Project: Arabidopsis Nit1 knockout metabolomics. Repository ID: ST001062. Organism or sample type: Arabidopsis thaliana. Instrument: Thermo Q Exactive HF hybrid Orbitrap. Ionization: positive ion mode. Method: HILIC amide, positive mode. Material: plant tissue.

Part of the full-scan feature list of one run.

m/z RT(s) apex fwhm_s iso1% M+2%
117.0740 573 9.5e6 4 3 -
70.0652 573 9.2e6 1 5 -
411.2718 574 9.1e6 3 21 -
293.1822 576 2.0e8 5 12 1
326.1271 576 2.7e7 7 11 4
304.1506 576 9.1e6 2 14 -
318.1299 578 1.4e7 7 - -
304.1870 578 9.6e6 3 13 -
399.1449 581 5.3e7 3 17 3
664.1170 581 9.8e6 3 24 6
261.0373 583 1.3e7 4 7 2
243.0267 583 1.2e7 4 7 2
127.0391 583 1.2e7 2 7 -
225.0160 583 1.6e7 3 7 2
278.0638 584 1.5e7 3 7 2
335.0740 585 1.1e8 2 10 2
184.0735 585 1.1e8 17 6 -
263.0876 585 8.2e7 6 10 1
337.1720 587 4.1e7 7 13 2
271.0692 587 2.6e7 6 - -
138.0550 590 2.0e7 2 8 -
204.0868 590 1.1e8 3 9 1
186.0762 590 3.5e7 3 9 1
130.0500 590 9.4e6 3 - -
291.1302 591 1.7e7 3 10 2
130.0500 593 9.9e6 7 - -
485.1617 594 1.8e7 2 19 4
389.0959 595 1.1e7 3 12 3
263.0876 599 1.2e8 12 10 1
130.0500 599 1.2e7 2 5 -
147.0765 599 1.0e7 2 5 -
304.1505 600 4.1e8 2 13 2
160.1810 601 1.6e7 8 8 -
94.0452 601 1.0e7 2 - -
151.0354 601 1.6e8 3 2 15
110.0088 601 6.6e7 3 4 15
128.0194 601 4.4e7 3 3 14
265.0159 601 2.7e7 2 28 27
152.0360 601 1.8e7 3 9 7
241.9998 601 1.1e7 2 27 26
169.0460 601 1.1e7 3 10 16
82.5372 601 8.9e6 2 - -
146.1653 606 2.7e8 6 8 -
307.0836 606 1.9e7 3 24 -
129.1387 606 1.7e7 7 7 -
613.1599 606 1.6e7 2 25 11
175.1192 606 1.3e7 4 7 -
304.1507 606 1.0e7 2 15 -
184.0735 606 9.1e6 9 5 -
146.1652 613 1.5e8 5 - -
214.0898 618 1.4e8 185 - -
84.9598 619 1.1e7 5 1 1
146.1652 620 2.9e8 6 7 -
125.9864 620 2.9e7 5 3 1
129.1387 620 1.9e7 10 - -
167.0130 620 1.8e7 8 5 -
146.0638 625 2.1e7 3 - -
146.1652 630 1.2e8 3 - -
146.0637 632 2.1e7 10 - -
146.1653 648 6.9e7 2 0 -
146.0637 649 1.8e7 2 - -
146.1653 652 7.2e7 10 0 -
146.1652 661 5.4e7 5 - -
231.1164 663 1.5e7 138 11 -
146.1652 672 4.0e7 9 - -
146.1652 680 2.7e7 3 - -
146.1653 688 2.5e7 9 0 -
146.0636 691 2.2e7 49 - -
215.0932 692 1.5e7 182 - -
146.1652 695 2.1e7 2 - -
146.1653 697 1.9e7 5 - -
146.0635 701 2.0e7 81 - -
146.1652 714 1.2e7 10 - -
146.1653 728 1.1e7 6 - -
146.1653 735 9.3e6 3 - -
146.1653 737 1.1e7 2 - -
146.1653 741 1.0e7 3 - -
100.0758 872 1.0e7 236 0 -
